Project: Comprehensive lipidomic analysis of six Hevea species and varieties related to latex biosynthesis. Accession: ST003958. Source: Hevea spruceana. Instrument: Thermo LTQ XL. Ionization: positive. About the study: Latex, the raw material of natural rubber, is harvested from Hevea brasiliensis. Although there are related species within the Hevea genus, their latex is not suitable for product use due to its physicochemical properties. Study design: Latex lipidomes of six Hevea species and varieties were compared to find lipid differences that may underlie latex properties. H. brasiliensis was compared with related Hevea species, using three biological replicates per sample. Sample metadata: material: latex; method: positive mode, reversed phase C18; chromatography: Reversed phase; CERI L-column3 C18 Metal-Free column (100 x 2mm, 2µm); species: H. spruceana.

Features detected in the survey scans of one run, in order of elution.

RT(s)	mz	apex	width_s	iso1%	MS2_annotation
69	485.4	1.6e4	13	23
70	439.1	1.2e4	11	-
70	455.1	1.0e4	13	-
78	599.4	7.3e4	22	29
78	216.1	4.1e4	15	-	C10H18NO4+
78	714.4	3.8e4	15	26
78	743.4	1.4e4	14	44
82	882.6	3.6e4	21	51
82	613.4	1.0e4	18	-
86	996.6	1.8e4	19	58
134	850.5	1.4e4	27	45
153	567.4	1.4e4	8	30
156	617.4	1.1e4	11	37
164	416.2	2.1e4	12	-
170	415.2	2.3e5	14	28
170	281.1	1.0e5	12	16	C15H21O5+
170	432.2	1.5e4	11	-
170	460.3	9.6e3	14	-
189	415.2	2.9e4	9	-
204	415.2	1.7e4	13	-
206	437.2	1.9e4	25	-
219	415.2	1.0e4	13	37
236	437.2	1.2e4	6	-
300	355.1	9.8e3	75	-
524	529.4	5.6e4	12	32
544	529.4	1.1e5	6	-
550	567.4	1.0e4	13	27
552	529.4	6.5e5	9	29
552	551.4	5.7e4	13	32
552	528.4	4.4e4	13	-
552	511.4	1.0e4	10	35
555	529.4	3.8e5	7	-
591	440.4	2.7e4	12	31
591	340.3	1.9e4	14	28	C21H42NO2+
604	1010.5	2.4e4	41	65
615	475.3	1.8e4	15	-
615	520.4	1.1e4	14	-
619	531.3	6.8e4	16	9
619	263.1	4.4e4	16	20	C15H19O4+
619	532.3	2.7e4	16	-
